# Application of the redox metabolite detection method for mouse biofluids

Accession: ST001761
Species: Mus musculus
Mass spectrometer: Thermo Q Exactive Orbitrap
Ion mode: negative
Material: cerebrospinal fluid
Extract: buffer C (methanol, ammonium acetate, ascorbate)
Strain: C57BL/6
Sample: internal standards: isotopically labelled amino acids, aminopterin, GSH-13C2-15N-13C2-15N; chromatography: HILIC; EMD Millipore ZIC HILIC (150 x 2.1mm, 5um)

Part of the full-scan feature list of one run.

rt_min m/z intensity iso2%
19.15 162.960 1.0e6 -
19.15 122.968 1.0e6 -
19.15 91.022 8.7e5 -
19.15 89.024 3.1e5 -
19.15 121.030 2.7e5 -
19.23 89.024 2.9e5 -
19.28 100.986 4.4e6 -
19.35 115.076 3.0e5 -
19.38 100.986 6.7e6 -
19.38 91.022 9.1e5 -
19.43 94.981 1.5e6 -
19.45 100.986 7.8e6 -
19.45 791.744 3.2e5 -
19.53 166.957 1.4e6 -
19.53 96.988 5.9e5 -
19.53 229.935 3.4e5 -
19.58 91.022 8.6e5 -
19.60 228.932 1.5e7 -
19.60 162.960 1.2e7 1
19.60 334.896 6.7e6 -
19.60 400.868 6.4e6 -
19.60 294.904 5.8e6 2
19.60 440.861 2.6e6 -
19.60 312.914 2.0e6 -
19.60 268.924 2.0e6 -
19.60 506.832 1.4e6 -
19.60 546.824 1.0e6 -
19.63 188.939 1.0e7 -
19.63 122.968 9.1e6 -
19.63 100.986 7.9e6 -
19.63 206.950 5.3e6 -
19.65 91.022 9.5e5 -
19.65 115.076 2.9e5 -
19.68 612.799 1.5e6 -
19.68 665.780 4.4e5 -
19.68 685.779 4.1e5 -
19.68 121.029 2.6e5 -
19.70 824.729 9.9e5 5
19.70 718.764 7.4e5 -
19.70 143.108 6.2e5 -
19.70 930.693 6.0e5 -
19.70 157.123 5.8e5 -
19.70 632.795 4.9e5 -
19.70 738.760 3.9e5 -
19.70 559.816 3.8e5 -
19.70 771.748 3.4e5 -
19.70 272.922 2.8e5 -
19.73 347.886 1.9e6 -
19.73 367.882 1.8e6 -
19.73 401.871 3.1e5 -
19.73 844.727 2.7e5 -
19.73 189.943 2.6e5 -
19.75 144.975 6.8e5 -
19.78 100.986 8.0e6 1
19.78 140.978 6.6e6 -
19.78 184.968 2.5e6 -
19.78 172.958 2.6e5 -
20.08 94.993 2.9e5 -
20.16 94.993 3.7e5 -
20.23 394.965 5.1e5 5
20.36 244.906 3.3e5 -
20.41 94.981 1.4e6 -
20.41 91.022 7.7e5 -
20.46 100.986 2.3e6 -
20.46 122.968 1.6e6 -
20.46 140.978 1.5e6 -
20.46 228.932 9.7e5 -
20.46 188.939 8.3e5 -
20.46 206.950 7.9e5 -
20.46 184.968 6.0e5 -
20.46 162.960 5.8e5 -
20.46 334.897 3.6e5 -
20.46 400.869 2.9e5 -
20.46 166.957 2.7e5 -
20.56 116.960 6.4e5 -
20.61 220.887 2.9e5 -
20.68 94.993 3.7e5 -
20.74 91.022 7.7e5 -
20.76 94.993 3.7e5 -
20.79 394.965 2.8e5 -
20.94 94.993 3.7e5 -
